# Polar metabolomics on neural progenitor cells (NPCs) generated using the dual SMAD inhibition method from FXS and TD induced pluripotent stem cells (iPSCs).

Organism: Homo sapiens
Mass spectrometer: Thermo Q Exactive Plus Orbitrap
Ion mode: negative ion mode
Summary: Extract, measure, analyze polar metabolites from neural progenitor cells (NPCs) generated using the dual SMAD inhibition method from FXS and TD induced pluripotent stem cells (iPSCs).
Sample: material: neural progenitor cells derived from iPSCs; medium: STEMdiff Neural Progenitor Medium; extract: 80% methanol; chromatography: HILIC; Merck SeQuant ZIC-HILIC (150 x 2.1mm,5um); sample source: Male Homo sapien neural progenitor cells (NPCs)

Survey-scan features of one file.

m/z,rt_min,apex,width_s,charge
273.121,7.57,2.4e5,14,-
278.938,7.57,2.3e5,13,-
356.915,7.57,2.3e5,17,-
278.929,7.57,1.6e5,19,-
301.932,7.57,1.5e5,16,-
338.895,7.57,1.5e5,15,-
257.925,7.58,5.9e5,17,-
236.928,7.58,3.0e5,17,-
277.931,7.58,2.6e5,20,-
233.934,7.58,1.5e5,17,-
197.957,7.60,1.0e6,16,-
245.125,7.60,9.4e5,11,1
78.958,7.60,7.3e5,21,-
380.906,7.60,4.2e5,14,1
239.115,7.60,3.3e5,9,-
396.865,7.60,2.3e5,14,-
220.083,7.60,2.1e5,4,-
201.089,7.60,1.9e5,6,-
163.839,7.60,1.4e5,19,-
326.065,7.60,8.6e5,10,-
260.918,7.60,2.4e5,17,-
234.931,7.62,5.7e5,17,-
199.953,7.62,4.6e5,16,-
276.057,7.62,3.8e5,19,-
328.062,7.62,3.0e5,9,-
232.084,7.62,2.9e5,6,-
107.037,7.62,2.9e5,14,-
255.100,7.62,2.7e5,7,-
169.051,7.62,2.6e5,6,-
226.073,7.62,2.5e5,6,-
217.072,7.62,2.4e5,6,-
227.069,7.62,2.2e5,7,-
185.046,7.62,2.2e5,6,-
399.144,7.62,2.1e5,17,-
370.869,7.62,2.0e5,19,1
321.049,7.62,1.8e5,13,1
234.099,7.62,1.7e5,4,-
259.095,7.62,1.7e5,9,-
100.003,7.62,1.6e5,7,-
225.055,7.62,1.4e5,4,-
229.073,7.62,1.4e5,4,-
106.043,7.62,1.3e5,9,-
250.093,7.64,5.7e5,11,1
344.110,7.64,4.8e5,12,-
310.902,7.64,3.0e5,20,-
348.888,7.64,2.5e5,17,-
242.961,7.64,1.9e5,16,-
213.054,7.64,1.6e5,7,-
141.029,7.64,1.4e5,6,-
278.054,7.65,1.5e5,16,-
158.045,7.67,1.3e6,11,-
280.104,7.67,8.4e5,11,1
346.891,7.67,5.1e5,17,-
112.998,7.67,1.7e5,9,-
216.964,7.67,1.4e5,10,-
112.984,7.69,7.7e5,21,-
105.018,7.69,6.8e5,11,-
130.050,7.69,6.0e5,21,-
286.880,7.69,3.2e5,13,-
72.942,7.69,3.1e5,13,-
70.945,7.69,2.1e5,13,-
129.892,7.72,1.2e6,13,-
144.869,7.72,1.2e6,19,-
148.863,7.72,3.6e5,19,-
229.084,7.72,3.2e5,7,-
189.088,7.72,2.7e5,11,-
288.877,7.72,2.5e5,13,-
267.100,7.72,2.3e5,9,-
246.099,7.72,2.3e5,9,-
103.002,7.72,2.0e5,10,-
293.081,7.72,2.0e5,9,-
273.111,7.72,1.4e5,7,-
285.111,7.72,1.3e5,9,-
296.126,7.72,1.3e5,9,-
226.109,7.72,1.3e5,9,-
306.077,7.74,1.3e6,20,-
172.957,7.74,1.1e6,23,-
288.909,7.74,1.1e6,23,-
162.841,7.74,5.9e5,23,-
164.839,7.74,4.6e5,23,-
154.946,7.74,4.3e5,13,-
268.901,7.74,3.0e5,6,-
110.898,7.74,2.9e5,20,-
364.118,7.74,2.1e5,4,-
155.910,7.74,2.0e5,7,-
346.879,7.74,1.8e5,19,-
464.981,7.74,1.8e5,11,-
366.886,7.74,1.7e5,20,-
265.019,7.74,1.5e5,7,-
270.898,7.74,1.4e5,5,-
360.011,7.74,6.0e5,5,-
471.079,7.74,4.2e5,5,-
241.029,7.74,4.1e5,7,-
438.985,7.74,3.7e5,5,1
268.801,7.74,2.9e5,5,-
377.086,7.74,2.4e5,9,-
382.075,7.74,2.2e5,6,-
327.037,7.74,2.2e5,6,-
248.071,7.74,2.1e5,7,-
470.083,7.74,2.0e5,6,-
387.004,7.74,1.8e5,6,-
412.072,7.74,1.6e5,6,-
102.018,7.76,1.0e6,30,-
211.973,7.76,9.6e5,4,-
137.035,7.76,9.4e5,23,-
299.025,7.76,8.3e5,10,-
116.034,7.76,8.3e5,17,-
94.003,7.76,7.8e5,4,-
142.050,7.76,7.0e5,35,-
190.035,7.76,6.8e5,40,-
213.970,7.76,6.6e5,4,-
146.045,7.76,6.6e5,16,-
160.061,7.76,5.9e5,16,-
239.077,7.76,5.2e5,16,-
244.023,7.76,5.1e5,7,-
206.030,7.76,5.0e5,50,-
168.041,7.76,3.9e5,6,-
150.885,7.76,3.9e5,7,-
171.830,7.76,3.6e5,6,-
328.169,7.76,3.1e5,11,1
217.018,7.76,3.1e5,4,-
241.084,7.76,3.1e5,7,-
151.050,7.76,2.8e5,7,-
72.008,7.76,2.8e5,14,-
130.013,7.76,2.5e5,16,-
158.081,7.76,2.5e5,31,-
221.047,7.76,2.4e5,4,-
507.056,7.76,2.3e5,6,-
123.030,7.76,2.3e5,6,-
271.095,7.76,2.0e5,7,-
149.054,7.76,1.9e5,7,-
223.073,7.76,1.8e5,9,-
243.026,7.76,1.7e5,6,-
329.153,7.76,1.7e5,7,-
396.984,7.76,1.6e5,6,1
246.020,7.76,1.6e5,6,-
225.054,7.76,1.6e5,6,-
245.078,7.76,1.6e5,6,-
180.077,7.76,1.5e5,7,-
284.775,7.76,1.4e5,6,-
234.099,7.76,1.4e5,7,-
243.065,7.76,1.3e5,7,-
237.124,7.77,8.5e5,35,-
347.075,7.77,7.2e5,7,1
293.176,7.77,6.5e5,24,1
245.007,7.77,2.5e5,6,-
298.028,7.77,2.0e5,11,-
400.079,7.77,1.9e5,7,-
88.003,7.79,1.3e6,14,-
85.028,7.79,1.1e6,38,-
105.018,7.79,1.0e6,11,-
160.841,7.79,9.3e5,7,-
145.013,7.79,8.9e5,38,-
162.838,7.79,7.8e5,7,-
169.833,7.79,5.8e5,7,-
167.836,7.79,5.5e5,7,-
83.012,7.79,4.9e5,34,-
228.089,7.79,4.3e5,10,-
73.028,7.79,3.3e5,25,-
177.040,7.79,3.3e5,28,-
84.019,7.79,2.9e5,20,-
295.055,7.79,2.7e5,6,-
189.003,7.79,2.7e5,8,-
197.092,7.79,2.3e5,11,-
297.053,7.79,2.0e5,5,-
78.917,7.79,2.0e5,6,-
229.049,7.79,1.8e5,7,-
257.080,7.79,1.6e5,9,-
228.981,7.79,1.6e5,6,-
306.100,7.79,6.3e5,9,-
369.121,7.79,1.7e5,16,-
305.104,7.79,1.6e5,10,-
197.807,7.81,9.0e5,10,-
195.810,7.81,6.9e5,11,-
199.804,7.81,4.4e5,11,-
239.140,7.81,1.4e5,31,-
253.010,7.81,2.3e5,6,-
211.001,7.83,4.1e5,13,-
170.996,7.83,1.8e5,23,-
144.065,7.83,1.7e5,30,-
125.023,7.83,1.3e5,6,-
322.095,7.84,2.3e5,6,-
382.104,7.86,5.5e5,10,-
211.083,7.86,1.7e5,11,-
387.078,7.86,1.5e5,8,-
185.111,7.86,1.3e5,7,-
377.002,7.86,2.4e5,9,1
399.095,7.86,2.0e5,6,-
192.066,7.88,9.8e5,38,-
193.065,7.88,5.2e5,10,-
353.090,7.88,4.6e5,10,-
271.102,7.88,3.5e5,8,-
310.078,7.88,2.3e5,8,-
182.963,7.88,1.4e5,13,-
307.067,7.88,1.3e5,10,-
298.114,7.88,9.6e5,8,1
249.109,7.90,2.7e5,11,-
213.077,7.90,2.3e5,17,-
223.073,7.90,2.3e5,4,-
282.111,7.90,2.0e5,4,-
